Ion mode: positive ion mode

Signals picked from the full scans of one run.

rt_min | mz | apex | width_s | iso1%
0.08 | 139.966 | 1.8e1 | 2 | -
0.10 | 158.004 | 2.0e1 | 3 | -
0.17 | 143.959 | 2.3e1 | 7 | -
0.20 | 158.006 | 1.6e1 | 7 | -
0.21 | 186.957 | 2.9e1 | 4 | -
0.21 | 117.937 | 2.7e1 | 10 | -
0.25 | 158.965 | 6.5e1 | 8 | -
0.25 | 143.963 | 2.0e1 | 6 | -
0.25 | 130.969 | 5.6e1 | 11 | -
0.29 | 130.964 | 3.6e1 | 4 | -
0.29 | 186.962 | 2.5e1 | 3 | -
0.30 | 145.929 | 2.5e1 | 9 | -
0.38 | 135.947 | 1.5e1 | 14 | -
0.39 | 128.954 | 4.4e1 | 15 | -
0.39 | 143.962 | 2.1e1 | 4 | -
0.39 | 118.941 | 1.6e1 | 4 | -
0.42 | 186.963 | 2.7e1 | 7 | -
0.44 | 117.937 | 2.9e1 | 15 | -
0.53 | 145.933 | 2.5e1 | 11 | -
0.57 | 130.969 | 4.2e1 | 10 | -
0.60 | 139.968 | 2.0e1 | 6 | -
0.62 | 130.966 | 5.1e1 | 4 | -
0.63 | 143.957 | 1.8e1 | 7 | -
0.65 | 117.936 | 2.0e1 | 3 | -
0.70 | 754.850 | 7.7e1 | 3 | -
0.70 | 226.989 | 4.3e1 | 4 | -
0.70 | 727.857 | 3.8e1 | 3 | -
0.71 | 555.859 | 7.3e1 | 3 | -
0.71 | 584.892 | 7.2e1 | 4 | -
0.71 | 110.264 | 7.0e1 | 3 | -
0.71 | 528.886 | 7.0e1 | 4 | -
0.71 | 497.910 | 6.6e1 | 4 | -
0.71 | 868.835 | 5.7e1 | 3 | 87
0.71 | 645.847 | 5.1e1 | 4 | -
0.71 | 728.865 | 4.3e1 | 4 | -
0.71 | 500.897 | 4.1e1 | 3 | -
0.71 | 416.880 | 4.1e1 | 3 | -
0.71 | 481.858 | 4.1e1 | 3 | -
0.71 | 123.041 | 3.8e1 | 4 | -
0.71 | 185.959 | 3.7e1 | 3 | -
0.71 | 116.987 | 3.5e1 | 4 | -
0.71 | 680.827 | 3.5e1 | 2 | -
0.71 | 130.021 | 3.3e1 | 4 | -
0.71 | 454.894 | 3.2e1 | 3 | -
0.71 | 783.820 | 3.0e1 | 2 | -
0.71 | 842.827 | 2.9e1 | 3 | -
0.71 | 678.822 | 2.9e1 | 3 | -
0.71 | 866.833 | 2.5e1 | 3 | -
0.71 | 156.014 | 1.8e1 | 4 | -
0.71 | 597.832 | 1.5e1 | 3 | -
0.72 | 214.915 | 7.1e1 | 4 | -
0.72 | 231.928 | 6.3e1 | 2 | -
0.72 | 451.907 | 6.2e1 | 4 | -
0.72 | 255.943 | 6.0e1 | 4 | -
0.72 | 100.024 | 5.1e1 | 5 | -
0.72 | 453.897 | 5.0e1 | 4 | -
0.72 | 585.884 | 4.4e1 | 4 | -
0.72 | 698.854 | 4.2e1 | 5 | -
0.72 | 263.935 | 4.2e1 | 3 | -
0.72 | 840.847 | 3.7e1 | 4 | -
0.72 | 133.001 | 3.4e1 | 4 | -
0.72 | 256.936 | 3.2e1 | 3 | -
0.72 | 110.310 | 2.9e1 | 3 | -
0.72 | 758.830 | 2.7e1 | 4 | -
0.72 | 203.971 | 2.2e1 | 4 | -
0.72 | 153.034 | 1.7e1 | 5 | -
0.72 | 794.813 | 1.4e1 | 3 | -
0.72 | 102.022 | 1.4e1 | 4 | -
0.73 | 498.904 | 7.3e1 | 4 | -
0.73 | 614.870 | 6.6e1 | 3 | -
0.73 | 100.027 | 6.0e1 | 5 | -
0.73 | 300.905 | 5.0e1 | 2 | -
0.73 | 682.819 | 4.3e1 | 3 | -
0.73 | 105.003 | 3.6e1 | 5 | -
0.73 | 152.041 | 2.8e1 | 5 | -
0.73 | 812.836 | 2.4e1 | 3 | -
0.73 | 530.874 | 2.4e1 | 4 | -
0.73 | 149.951 | 2.4e1 | 4 | -
0.73 | 652.832 | 1.8e1 | 4 | -
0.73 | 105.963 | 1.8e1 | 4 | -
0.73 | 151.951 | 1.4e1 | 3 | -
0.74 | 112.970 | 5.9e1 | 4 | -
0.74 | 753.861 | 4.8e1 | 4 | -
0.74 | 441.875 | 4.8e1 | 4 | -
0.83 | 296.071 | 6.1e1 | 3 | -
0.85 | 120.068 | 7.7e1 | 5 | -
0.85 | 448.759 | 3.8e1 | 3 | -
0.85 | 304.149 | 2.7e1 | 2 | -
0.85 | 131.053 | 5.6e1 | 4 | -
0.85 | 176.894 | 4.1e1 | 3 | -
0.86 | 149.069 | 6.2e1 | 4 | -
0.86 | 298.997 | 4.4e1 | 2 | -
0.86 | 118.088 | 2.9e1 | 3 | -
0.88 | 203.050 | 4.7e1 | 4 | -
0.90 | 249.040 | 7.5e1 | 3 | -
0.92 | 134.046 | 6.6e1 | 12 | -
0.92 | 115.042 | 3.8e1 | 5 | -
0.92 | 204.089 | 3.3e1 | 3 | -
0.92 | 133.057 | 2.9e1 | 3 | -
0.93 | 432.172 | 7.3e1 | 2 | -
